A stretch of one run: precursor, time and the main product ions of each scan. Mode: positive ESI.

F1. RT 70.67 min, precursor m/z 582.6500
Product m/z Int. %
582.6475    100.0
563.9299    35.7
564.9206    1.5

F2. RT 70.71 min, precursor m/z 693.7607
Product m/z Int. %
676.8159    100.0
693.7521    46.9
325.2108    38.4
675.9168    18.6
675.0543    5.3
326.2305    5.2
356.3591    4.5
300.3089    3.8
371.4066    3.4
635.5574    2.8
633.5385    2.4
328.3832    2.1
169.1972    2.0

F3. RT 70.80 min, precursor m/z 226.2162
Product m/z Int. %
167.1186    100.0
166.1215    45.7
100.1198    30.9
208.1573    29.4
150.0898    28.2
141.1036    26.5
209.1951    17.2
168.1052    8.6
123.1401    8.0
184.1499    7.6
180.1604    5.7
122.0824    5.5
136.1149    4.2
154.1310    3.5

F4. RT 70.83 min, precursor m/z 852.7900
Product m/z Int. %
579.6355    100.0
578.6968    81.0
553.6481    56.2
552.6681    55.3
551.6797    26.7
577.7450    25.7
835.9452    15.7
550.6875    8.5
580.6108    8.3
607.6862    6.9
581.6550    6.1
606.7001    4.0
549.6646    2.8
835.1831    2.4

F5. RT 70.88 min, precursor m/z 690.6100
Product m/z Int. %
672.8362    100.0
370.4385    73.3
673.7841    72.7
371.4133    51.7
369.4119    34.4
671.8871    29.5
630.7090    14.0
654.7856    11.5
632.7708    11.4
655.7667    10.6
549.5123    9.6
648.8594    7.0
284.3118    7.0
606.7439    6.8

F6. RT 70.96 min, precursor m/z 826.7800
Product m/z Int. %
553.5879    100.0
552.6321    89.6
551.6371    24.7
524.5963    13.0
525.5753    12.4
581.6128    12.1
580.6302    9.3
523.5643    4.4
809.0435    4.1
554.2461    3.5
579.6143    2.4

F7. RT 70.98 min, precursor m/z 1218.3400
Product m/z Int. %
609.6715    100.0
610.6752    51.2
608.6678    51.1

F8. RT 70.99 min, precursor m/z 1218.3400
Product m/z Int. %
609.8152    100.0
608.8733    48.9
610.7902    48.7

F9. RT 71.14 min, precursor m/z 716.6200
Product m/z Int. %
123.1166    100.0
97.1014     68.2
95.0852     65.8
111.1168    65.7
184.0725    65.3
109.1007    62.7
125.1321    50.3
408.4297    38.7
288.1251    36.6
596.0616    35.2
520.5942    35.0
654.2125    34.2
624.9284    33.7
137.1317    33.6

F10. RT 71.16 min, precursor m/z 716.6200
Product m/z Int. %
370.3865    100.0
371.3643    54.2
369.3990    44.9
699.7046    38.9
698.7684    15.7
697.8524    7.9
575.6921    4.2
656.7599    3.2

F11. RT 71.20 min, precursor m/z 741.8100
Product m/z Int. %
610.6756    100.0
609.6721    36.2
132.1380    17.6
133.1413    5.9
608.6694    4.7

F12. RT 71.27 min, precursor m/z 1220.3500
Product m/z Int. %
610.6751    100.0
609.6716    70.9
611.6783    65.6
608.6685    16.6
612.6816    15.5
297.3339    10.4
353.3961    10.2
296.3303    8.3
354.3994    7.1
352.3928    6.7
592.6650    6.3
298.3370    5.4
591.6603    5.2
593.6677    5.2

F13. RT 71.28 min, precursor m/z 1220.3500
Product m/z Int. %
610.7970    100.0
611.7543    68.5
609.8468    66.9
612.7369    19.6
608.8441    18.3

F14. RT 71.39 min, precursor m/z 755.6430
Product m/z Int. %
610.8313    100.0
609.8428    67.1
737.9106    30.3
608.8658    11.7
736.9271    6.5
697.8723    6.0
696.7039    3.8
695.8102    2.5
625.0651    2.4
738.8188    2.2
611.7769    2.1

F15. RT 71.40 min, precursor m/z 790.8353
Product m/z Int. %
184.0727    100.0
185.0764    13.4
186.0772    5.7
649.5169    3.1
121.0280    2.3
716.8008    2.2
95.0851     2.2
133.0853    2.1
124.9993    2.0

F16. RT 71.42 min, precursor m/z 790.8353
Product m/z Int. %
755.9888    100.0
773.9532    38.3
605.6940    31.2
773.0042    25.0
737.9519    8.0
717.0645    5.4
755.0175    4.8
649.6339    4.6
772.1003    4.5
184.1806    4.3
730.9344    3.1
747.7981    2.4
757.0510    2.2

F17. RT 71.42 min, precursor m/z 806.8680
Product m/z Int. %
184.0726    100.0
788.8301    7.9
640.6671    5.9
437.1393    5.5
185.0753    4.7
438.1476    4.5
529.5089    2.8
538.5925    2.8
708.6425    2.7
505.3760    2.6
468.1776    2.4
208.1649    2.2
123.1186    2.2
374.8102    2.1

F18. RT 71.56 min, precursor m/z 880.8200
Product m/z Int. %
579.6882    100.0
578.7319    77.1
580.6859    73.2
607.6990    72.0
581.6588    71.3
606.7220    59.3
577.7273    23.2
863.9614    20.2
605.6870    14.5
552.6644    8.2
551.6556    7.5
553.6799    6.5
863.0492    4.1
608.6201    3.1

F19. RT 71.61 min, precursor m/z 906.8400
Product m/z Int. %
607.6627    100.0
606.6871    93.5
605.7095    71.5
604.6932    44.6
889.9597    35.1
579.6575    30.2
578.6710    30.0
633.7003    26.8
577.6548    19.4
632.7126    17.6
603.7025    14.3
661.7405    11.1
635.7172    8.4
888.9840    7.8

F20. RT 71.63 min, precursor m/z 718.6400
Product m/z Int. %
370.3640    100.0
371.3680    56.8
369.3770    44.4
701.8103    32.9
577.6256    19.6
700.8116    18.9
699.8723    11.7
351.2928    5.7
660.6541    3.9
682.9431    2.6
521.8118    2.3
658.7346    2.0

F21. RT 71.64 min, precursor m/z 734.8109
Product m/z Int. %
717.9332    100.0
717.3250    39.3
716.0457    6.6
184.0902    4.0
367.2234    2.4
181.2319    2.2

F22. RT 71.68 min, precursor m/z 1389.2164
Product m/z Int. %
1372.6285   100.0
1330.3983   55.5
737.8479    48.3
1204.3557   29.9
781.8687    28.6
1316.3871   27.8
766.0131    24.0
669.4053    22.4
754.8676    21.1
764.8065    21.1
1302.6086   20.9
738.9043    18.3
659.8329    16.6
778.8271    16.5

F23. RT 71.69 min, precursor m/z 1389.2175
Product m/z Int. %
764.8246    100.0
762.7761    70.3
1371.5048   68.4
765.8834    67.7
1370.4998   64.4
1079.0708   29.9
795.9625    29.4
736.8074    28.6
814.6716    25.9
826.0211    25.9
737.8717    25.7
766.8847    24.9
754.8659    22.4
1372.6329   21.0

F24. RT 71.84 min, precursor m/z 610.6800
Product m/z Int. %
591.9608    100.0
592.9590    5.2

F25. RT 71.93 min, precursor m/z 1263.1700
Product m/z Int. %
1245.4069   100.0
652.6645    43.0
680.8151    21.3
638.7434    21.3
1203.4762   20.9
654.8466    20.4
1246.3053   17.8
1233.1443   17.1
1175.3577   16.9
1205.5012   14.0
1202.5735   12.1
636.6744    9.2
1052.3347   8.6
1217.4277   8.4

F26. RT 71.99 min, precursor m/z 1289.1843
Product m/z Int. %
652.7617    100.0
1271.2352   97.2
680.8182    79.0
653.6674    73.2
907.7223    70.3
681.8248    65.2
725.6917    58.9
638.7758    58.0
1089.6553   47.5
654.8238    38.4
706.7482    35.4
543.4726    34.1
1227.3563   32.7
683.7999    28.9

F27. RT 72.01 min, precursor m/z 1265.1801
Product m/z Int. %
1247.5480   100.0
638.7084    36.6
1205.4594   19.2
680.8579    16.9
1248.4137   15.3
1203.6141   13.1
1010.9163   12.5
1221.6111   9.9
1229.2676   9.5
1235.0991   9.3
1187.2628   8.2
654.6184    8.1
640.7013    7.6
1233.2607   7.5

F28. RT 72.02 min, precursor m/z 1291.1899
Product m/z Int. %
680.5728    100.0
708.6016    15.7
1159.5503   11.6
684.5406    7.7
907.4485    6.6
1228.3113   6.6
261.2635    6.5
979.9587    6.4
1019.2851   6.3
772.1853    6.2
1244.1917   6.1
1224.4429   6.1
1268.1088   5.9
175.0798    5.7

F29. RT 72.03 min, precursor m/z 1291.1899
Product m/z Int. %
680.7053    100.0
1273.4642   33.1
708.7120    31.3
694.7129    13.5
1231.4662   6.3
654.8368    6.3
666.7671    5.6
1274.4829   4.9
638.8397    4.9
681.6613    4.8
653.7064    4.4
1091.8970   4.4
664.7496    3.1
1203.4060   3.1

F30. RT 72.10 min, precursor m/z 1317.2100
Product m/z Int. %
680.7323    100.0
708.7930    94.2
1299.5409   78.4
736.8744    51.0
706.8534    27.8
694.7352    24.2
678.6356    17.1
734.7510    16.8
740.8179    15.2
930.9537    13.7
683.1499    12.9
1298.5923   12.6
1257.4723   12.5
666.8642    12.3

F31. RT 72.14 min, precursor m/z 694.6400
Product m/z Int. %
370.4377    100.0
371.4225    62.5
677.7624    47.5
369.3971    43.6
676.6249    32.1
630.8984    29.7
357.4289    10.5
327.3358    8.9
566.8029    4.6
636.6036    4.5
634.6073    3.7
659.7450    3.4
325.3330    3.0
658.9407    2.8

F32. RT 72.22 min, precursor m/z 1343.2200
Product m/z Int. %
736.7346    100.0
708.9291    19.0
734.7305    14.6
1325.6586   13.6
1283.4344   7.5
738.8555    6.2
766.7654    5.5
706.7439    4.3
737.8439    4.0
722.8250    3.7
694.7327    3.4
708.1859    3.4
1324.7689   3.1
855.1993    3.0

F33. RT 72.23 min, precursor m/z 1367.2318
Product m/z Int. %
1349.4127   100.0
764.7493    71.5
790.9382    54.2
1307.4865   40.6
766.9219    34.1
765.8835    22.0
762.9520    18.8
736.7947    18.0
739.8509    16.9
1350.6503   16.8
740.8259    16.7
734.9366    14.3
738.9384    11.6
778.8303    11.6

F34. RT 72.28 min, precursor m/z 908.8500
Product m/z Int. %
607.6819    100.0
606.7117    81.6
609.7002    37.1
608.6832    34.3
635.7200    29.7
605.7075    23.2
634.7295    20.0
579.6732    18.3
578.6498    13.8
891.9846    12.9
580.6941    11.0
581.6855    9.9
633.7486    6.0
891.1223    5.2

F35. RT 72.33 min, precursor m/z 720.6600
Product m/z Int. %
370.3937    100.0
703.7919    57.5
371.4073    57.4
369.4188    42.3
702.8048    32.5
351.3696    10.1
702.0251    8.8
353.3423    7.5
352.3347    6.3
590.9271    4.5
579.6504    4.2
685.8209    4.0
662.7511    3.2
660.6561    3.0

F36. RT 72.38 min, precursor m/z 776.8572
Product m/z Int. %
759.9341    100.0
759.1276    19.8
758.2186    5.4
370.4479    3.6
392.3613    2.7
407.2917    2.2

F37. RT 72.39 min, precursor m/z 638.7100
Product m/z Int. %
620.0322    100.0
353.6760    10.6
352.6610    8.1
621.0081    5.0

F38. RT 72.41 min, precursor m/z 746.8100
Product m/z Int. %
184.0727    100.0
746.8085    93.0
605.5452    7.3
109.1012    5.7
133.0858    5.6
340.3566    5.2
729.7828    4.0
95.0853     3.9
97.1007     3.7
151.1471    3.6
123.1164    3.5
728.7861    3.4
111.1163    2.8
125.1315    2.4

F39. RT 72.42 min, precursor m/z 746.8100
Product m/z Int. %
729.9254    100.0
728.8123    86.7
605.6830    65.7
184.0424    26.6
370.3846    26.0
371.4368    16.8
340.4208    13.2
547.4761    13.2
711.9381    12.9
369.3919    12.8
688.7192    11.0
710.8337    10.8
686.6781    10.7
718.9955    6.9

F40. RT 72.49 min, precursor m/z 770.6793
Product m/z Int. %
369.3789    100.0
638.8528    75.1
639.8275    59.3
753.7958    40.6
752.8748    40.4
637.8387    27.1
751.8733    17.6
629.7603    16.5
712.6775    4.7
726.9410    2.9
711.7767    2.9
637.0316    2.7
502.7368    2.4
558.6993    2.4

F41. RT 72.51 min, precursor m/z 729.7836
Product m/z Int. %
711.8628    100.0
702.8857    29.6
659.8853    12.5
712.7899    12.4
603.8958    9.9
309.2889    9.7
645.9000    9.3
393.4799    9.0
710.9156    8.2
673.7994    8.0
421.4856    7.9
432.4988    7.6
589.6518    7.4
617.8334    7.3

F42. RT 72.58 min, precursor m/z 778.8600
Product m/z Int. %
761.9229    100.0
761.0441    31.2
743.7255    21.5
760.2220    7.6
392.4042    6.4
409.3953    2.5

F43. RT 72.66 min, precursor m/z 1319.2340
Product m/z Int. %
709.8580    100.0
736.8599    73.0
1303.4553   69.2
1302.4745   66.6
708.6821    65.5
680.7652    38.7
1248.5468   36.7
1204.0009   29.6
692.9427    28.7
710.9763    21.8
695.9147    21.0
1254.9464   20.2
1206.3763   19.4
1285.4413   19.2

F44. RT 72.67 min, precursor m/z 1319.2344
Product m/z Int. %
736.8515    100.0
1283.6995   89.1
1301.6202   86.3
708.7458    60.5
1300.5040   59.6
1284.7976   44.7
1245.3658   37.3
1277.6699   35.8
692.8262    35.5
1231.7148   34.6
1302.9926   33.4
710.8482    28.9
952.1775    27.6
694.8536    27.2

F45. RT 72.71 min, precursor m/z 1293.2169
Product m/z Int. %
1275.4955   100.0
1042.0828   41.0
1082.0234   32.2
1040.0316   24.5
1232.4180   21.0
681.6719    18.1
1235.4296   15.7
1231.7334   15.5
1163.2992   15.1
652.8416    14.1
690.6055    14.0
1146.3130   13.1
1249.6235   13.1
710.9091    12.7

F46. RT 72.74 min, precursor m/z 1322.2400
Product m/z Int. %
1304.5531   100.0
695.8101    53.8
694.8047    30.0
1262.4634   20.8
1192.2815   19.3
1068.9292   17.8
1051.9697   16.9
1285.9054   16.5
1232.5883   16.3
1261.0027   16.0
1248.7854   15.0
1069.8254   14.5
1308.2367   13.0
1314.1813   13.0

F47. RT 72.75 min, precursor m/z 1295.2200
Product m/z Int. %
1277.5284   100.0
1043.1084   74.8
1044.1127   51.3
1278.3998   34.2
1208.2603   30.9
734.8861    29.8
1042.3856   27.0
1237.3711   24.7
695.9392    23.9
1235.9171   22.8
652.7629    22.0
1041.0288   21.9
1040.0851   21.8
1245.6169   21.7

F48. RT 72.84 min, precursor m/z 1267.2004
Product m/z Int. %
1249.5208   100.0
638.7694    36.6
1250.3380   36.0
639.7065    23.8
1193.3885   17.5
1180.4672   17.3
946.3074    16.9
1044.7113   15.6
1109.4126   14.3
1014.7390   11.7
1224.5465   10.7
1153.3368   9.7
925.5325    9.6
899.1444    9.1

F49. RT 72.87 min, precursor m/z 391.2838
Product m/z Int. %
279.2043    100.0
149.0398    82.2
113.1147    25.3
261.0555    20.0
167.0294    17.1
373.3765    7.5

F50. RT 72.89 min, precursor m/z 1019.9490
Product m/z Int. %
369.3452    100.0
651.7236    59.9
1002.1200   53.6
737.8782    40.3
731.7960    26.0
689.7793    24.8
649.7700    21.5
697.7772    19.0
743.8115    17.7
663.8573    13.5
723.8733    12.8
717.8112    12.4
812.0088    10.8
963.9857    8.9

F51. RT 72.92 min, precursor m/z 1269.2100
Product m/z Int. %
1251.3987   100.0
708.8381    33.0
680.7687    32.7
666.8011    26.6
1233.4666   20.8
1209.4755   17.3
1252.4752   14.7
1139.1163   12.0
681.6667    11.0
665.7227    10.5
991.8087    10.2
1097.2250   10.1
1106.9685   9.9
1234.5833   9.6

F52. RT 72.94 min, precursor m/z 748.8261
Product m/z Int. %
748.8316    100.0
184.0727    93.8
300.3252    15.6
272.2943    11.8
730.8156    8.8
356.3882    6.4
97.1010     6.0
244.2644    4.0
111.1167    3.7
125.1316    3.6
268.2995    3.6
185.0771    3.2
328.3547    2.8
338.3792    2.6

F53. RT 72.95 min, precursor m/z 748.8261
Product m/z Int. %
731.9221    100.0
730.8854    55.9
364.3597    15.7
184.0950    9.8
552.6959    8.4
607.7678    6.9
713.8413    6.3
702.9939    5.3
369.4407    4.4
688.6102    3.4
674.7584    2.8
712.7957    2.7
591.2778    2.6
687.8633    2.2

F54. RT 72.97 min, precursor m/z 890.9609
Product m/z Int. %
874.0316    100.0
873.0166    52.6
856.0365    37.9
838.1246    9.3
591.8160    8.3
854.9746    5.6
832.9590    5.4
830.7590    5.0
605.6724    4.7
617.5996    4.1
815.2394    3.8
816.0680    3.5
619.6389    3.3
844.9813    3.0

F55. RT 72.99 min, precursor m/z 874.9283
Product m/z Int. %
840.0542    100.0
858.0731    46.7
856.9736    35.4
575.6371    13.3
822.1053    11.9
577.6266    8.3
839.1375    8.1
601.6566    8.0
800.9696    5.5
538.7239    5.0
815.1559    4.8
603.7731    3.0
519.6324    2.6
843.1830    2.3

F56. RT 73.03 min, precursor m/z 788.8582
Product m/z Int. %
184.0728    100.0
788.8585    25.4
124.9996    2.6
284.2937    2.2
185.0771    2.1

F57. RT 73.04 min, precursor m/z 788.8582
Product m/z Int. %
771.9376    100.0
770.9723    77.5
184.0182    62.1
753.9464    19.2
770.0677    15.2
603.6722    8.4
728.5769    7.6
752.8988    7.4
772.5671    4.8
520.7362    4.7
730.9696    4.5
518.6935    4.5
758.0023    4.4
744.4537    4.1

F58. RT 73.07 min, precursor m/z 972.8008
Product m/z Int. %
184.0726    100.0
123.1170    82.3
109.1008    74.7
95.0856     64.1
915.8842    60.7
97.1012     47.8
954.0273    47.4
111.1164    43.4
137.1330    36.6
259.2395    33.9
435.1668    31.7
361.2707    30.9
306.1016    30.5
98.1238     30.2

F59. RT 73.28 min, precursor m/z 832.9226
Product m/z Int. %
832.9204    100.0
576.6430    17.8
814.9094    14.6
520.5801    13.3
590.6586    11.6
548.6115    3.1
534.5963    2.8
562.6279    2.3
296.3302    2.3
184.0728    2.0
352.3935    1.7
282.3148    1.7
580.6376    1.7
506.5645    1.4

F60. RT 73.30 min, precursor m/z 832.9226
Product m/z Int. %
816.0358    100.0
815.0232    64.5
520.5896    9.9
576.7656    9.5
355.1337    9.2
798.1161    7.8
590.8102    6.5
356.1920    4.7
772.8438    4.1
797.0780    4.1
577.8098    3.8

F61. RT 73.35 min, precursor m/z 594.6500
Product m/z Int. %
357.1357    100.0
576.7977    23.8

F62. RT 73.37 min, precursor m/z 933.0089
Product m/z Int. %
916.0854    100.0
898.1163    55.2
915.1552    45.0
605.7441    33.9
633.7422    22.6
659.7132    17.9
880.1501    14.6
577.6909    14.3
687.8467    12.0
914.3685    8.2
631.6666    7.0
916.7592    6.4
661.7466    6.0
897.1372    4.6

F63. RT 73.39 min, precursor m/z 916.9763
Product m/z Int. %
882.0964    100.0
900.1046    33.1
899.1501    21.7
864.0613    10.4
881.0055    5.2
843.1630    3.4
594.7983    2.3
898.1974    2.0

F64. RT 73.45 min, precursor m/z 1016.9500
Product m/z Int. %
689.7958    100.0
661.7628    66.6
688.8105    66.2
1000.1183   59.0
687.7977    49.5
660.7430    46.6
717.9106    36.0
716.8329    29.4
999.1836    16.6
659.6793    13.5
715.8634    9.7
982.1609    5.5
603.8005    5.3
633.7557    4.7

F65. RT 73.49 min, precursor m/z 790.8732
Product m/z Int. %
773.9609    100.0
772.9882    50.1
605.7644    15.1
534.7334    8.7
772.3011    7.6
535.7927    4.3
649.7223    3.1
747.7366    3.0
755.8619    2.8
732.8727    2.7
552.7534    2.5
730.8033    2.4
592.8840    2.3
754.8842    2.2

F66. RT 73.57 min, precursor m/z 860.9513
Product m/z Int. %
844.0010    100.0
842.8949    29.3
800.8964    2.7

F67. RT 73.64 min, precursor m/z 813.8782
Product m/z Int. %
795.9585    100.0
184.0955    12.4
758.0051    12.0
561.7793    10.6
491.7040    10.4
687.9281    10.2
645.8008    10.0
673.8899    9.4
631.9317    9.4
743.9917    8.8
603.8107    8.7
589.7693    8.0
463.5374    7.6
787.0607    7.5

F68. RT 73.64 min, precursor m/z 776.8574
Product m/z Int. %
776.8596    100.0
300.3252    30.0
184.0727    16.1
272.2940    14.6
296.3300    7.1
758.8468    5.0
268.2991    4.3
282.3140    3.3
356.3871    2.9
216.2319    1.5
111.1172    1.5
352.3590    1.4
338.3781    1.3
646.6860    1.2

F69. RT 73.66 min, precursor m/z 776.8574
Product m/z Int. %
759.9001    100.0
758.8890    25.3
300.3239    8.5
370.4065    6.4
392.3920    4.8
591.6113    3.3
371.3995    2.7
731.0022    2.1

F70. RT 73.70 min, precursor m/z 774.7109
Product m/z Int. %
184.0727    100.0
492.5480    5.9
123.1165    5.0
109.1009    4.9
95.0852     4.2
111.1160    4.0
508.5406    3.7
97.1008     3.3
340.9161    2.4
487.9640    2.3
96.0190     2.1
172.1938    2.1
585.7803    2.1
125.0819    2.0

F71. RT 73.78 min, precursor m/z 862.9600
Product m/z Int. %
184.0732    100.0
171.1118    61.2
843.9311    56.7
144.1148    53.8
590.6733    49.5
508.9421    46.8
334.9669    43.8
332.0307    43.6
816.6431    42.9
198.9290    42.9
566.2983    41.7
158.1810    40.8
461.2253    39.9
378.4416    39.7

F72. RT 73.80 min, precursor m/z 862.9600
Product m/z Int. %
846.0309    100.0
845.1362    31.6
844.1416    11.0
802.9597    2.8
827.9266    2.7
577.7502    2.1

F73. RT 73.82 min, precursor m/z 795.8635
Product m/z Int. %
664.7305    100.0
132.1379    16.3
352.3927    13.3
646.7197    6.4
795.8516    5.2
123.1165    2.3

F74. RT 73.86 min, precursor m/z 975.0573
Product m/z Int. %
651.6832    100.0
958.1774    65.7
940.2214    55.6
957.0609    33.7
922.2698    15.3
939.2043    5.2
917.0555    4.8
653.7859    4.4
915.1265    4.4
652.6106    4.2
921.0889    3.6
900.1882    3.0
703.8730    2.7
789.5653    2.7

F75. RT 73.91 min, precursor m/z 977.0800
Product m/z Int. %
959.1814    100.0
960.1161    13.2
941.3090    12.6
942.1808    11.3
653.6601    5.5
652.6943    4.3
703.7886    3.6
922.0173    2.7
677.8880    2.6
705.8409    2.5
651.6935    2.2

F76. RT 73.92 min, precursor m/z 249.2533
Product m/z Int. %
132.1379    100.0
118.1223    38.3

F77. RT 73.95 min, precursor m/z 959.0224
Product m/z Int. %
924.1309    100.0
942.1316    38.1
941.1531    15.7
906.1960    11.1
923.2993    5.8
940.1769    3.3
899.0100    2.6
885.2061    2.3

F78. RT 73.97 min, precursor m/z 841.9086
Product m/z Int. %
824.0060    100.0
631.7732    9.6
825.0785    9.0
547.7351    8.6
589.8638    8.1
603.8560    7.8
815.1714    7.2
715.9984    7.2
743.9895    7.1
687.8903    7.0
757.9958    6.9
673.8540    6.8
517.6857    6.6
519.7371    6.4

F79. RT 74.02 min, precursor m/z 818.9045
Product m/z Int. %
802.0261    100.0
800.9858    37.4
562.8097    4.6
506.5933    4.0
758.8837    3.8
802.7224    3.3
772.9944    2.9
534.6541    2.8

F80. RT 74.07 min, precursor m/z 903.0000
Product m/z Int. %
886.0924    100.0
885.1656    36.3
603.6729    21.8
884.4434    11.1
868.1410    6.2
844.9822    4.1
843.1206    3.9
225.1646    3.5
601.6900    3.4
650.9338    2.7
631.7124    2.3
211.2037    2.2
605.7959    2.2
867.0754    2.2

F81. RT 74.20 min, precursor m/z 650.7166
Product m/z Int. %
328.3747    100.0
356.4327    23.9
496.7133    5.8
329.0601    5.2
632.7120    4.3

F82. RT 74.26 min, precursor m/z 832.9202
Product m/z Int. %
832.9297    100.0
184.0734    34.8
300.3247    17.0
814.9158    14.4
356.3886    9.4
328.3535    6.2
222.9213    5.8
215.2238    5.3
473.5529    5.3
170.0159    4.9
801.7637    4.6
436.8498    4.2

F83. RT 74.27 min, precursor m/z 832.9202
Product m/z Int. %
815.9584    100.0
814.9147    59.4
355.1363    22.5
356.2422    15.1
772.8617    9.4
787.0238    9.3
798.1683    6.5
281.1288    5.1
503.1841    3.5
577.5411    3.5
796.9735    3.5
800.9386    3.2
464.4737    3.1
618.8376    3.0

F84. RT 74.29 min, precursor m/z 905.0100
Product m/z Int. %
888.0552    100.0
887.1326    37.9
605.7593    13.4
603.6503    6.9
844.7280    5.4
577.6829    4.3
886.0271    4.3
846.9902    3.3
604.7875    2.6
870.0935    2.5
874.7036    2.3
869.2406    2.2
872.8105    2.2
633.7344    2.1

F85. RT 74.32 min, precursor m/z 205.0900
Product m/z Int. %
187.2052    100.0
149.0366    87.8
177.1809    57.1
161.9131    20.5
161.1965    15.5
188.0305    14.0
142.1105    13.2
147.1912    12.6
164.0945    11.6
163.0048    11.6
136.9335    8.6
159.1351    8.4
188.7776    7.4
111.9610    6.3

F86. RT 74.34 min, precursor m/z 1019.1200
Product m/z Int. %
605.5428    100.0
719.6953    94.7
717.6710    57.1
297.1557    53.9
257.8503    52.0
454.5388    51.9
786.4480    51.3
95.0854     49.6
589.7875    48.0
976.9946    47.9
109.1008    47.5
444.7552    46.6
277.7553    44.4
509.8943    43.9

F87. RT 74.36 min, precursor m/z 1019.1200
Product m/z Int. %
1001.2256   100.0
717.8038    62.9
605.7531    53.2
719.8215    42.3
745.7944    22.5
983.3489    10.5
1002.3136   10.3
691.8136    7.9
577.5837    7.5
984.2852    7.2
633.7956    6.9
958.9650    6.2
689.8717    5.9
747.8972    4.1

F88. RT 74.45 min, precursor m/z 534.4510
Product m/z Int. %
516.5640    100.0
517.4084    44.3
476.5115    20.2
474.4357    16.9
498.4956    14.4
296.3473    10.7
525.9447    8.0
475.4312    7.8
447.4728    7.2
499.4717    6.4
473.7144    6.2
456.4931    5.8
458.4038    5.3
518.3627    4.5

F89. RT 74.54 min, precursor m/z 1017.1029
Product m/z Int. %
1000.3196   100.0
999.3684    64.2
982.2893    35.6
660.8843    15.2
964.3585    12.6
957.0685    11.1
1008.3281   7.3
902.4003    6.9
981.0317    6.4
577.8798    6.0
957.8079    5.9
913.9883    5.5
991.0323    5.4
935.3629    5.3

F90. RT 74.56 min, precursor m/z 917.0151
Product m/z Int. %
900.1388    100.0
899.1827    42.9
882.1028    9.2
898.2172    6.7
856.9746    5.7
881.0771    4.7
648.9086    2.7

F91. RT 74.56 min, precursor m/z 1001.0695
Product m/z Int. %
184.0724    100.0
891.9145    39.6
456.5594    39.0
145.9674    38.9
587.3647    38.8
602.1360    37.2
95.0854     36.9
211.0770    36.4
623.8219    35.7
439.6927    35.7
771.7479    33.2
458.7187    32.8
109.0993    32.7
226.2215    32.6

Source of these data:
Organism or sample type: Homo sapiens
Instrument: LTQ Orbitrap Velos
Method: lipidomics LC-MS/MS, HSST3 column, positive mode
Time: 0 h
Material: primary lung fibroblasts
Treatment: icMERS-CoV infection
Dataset: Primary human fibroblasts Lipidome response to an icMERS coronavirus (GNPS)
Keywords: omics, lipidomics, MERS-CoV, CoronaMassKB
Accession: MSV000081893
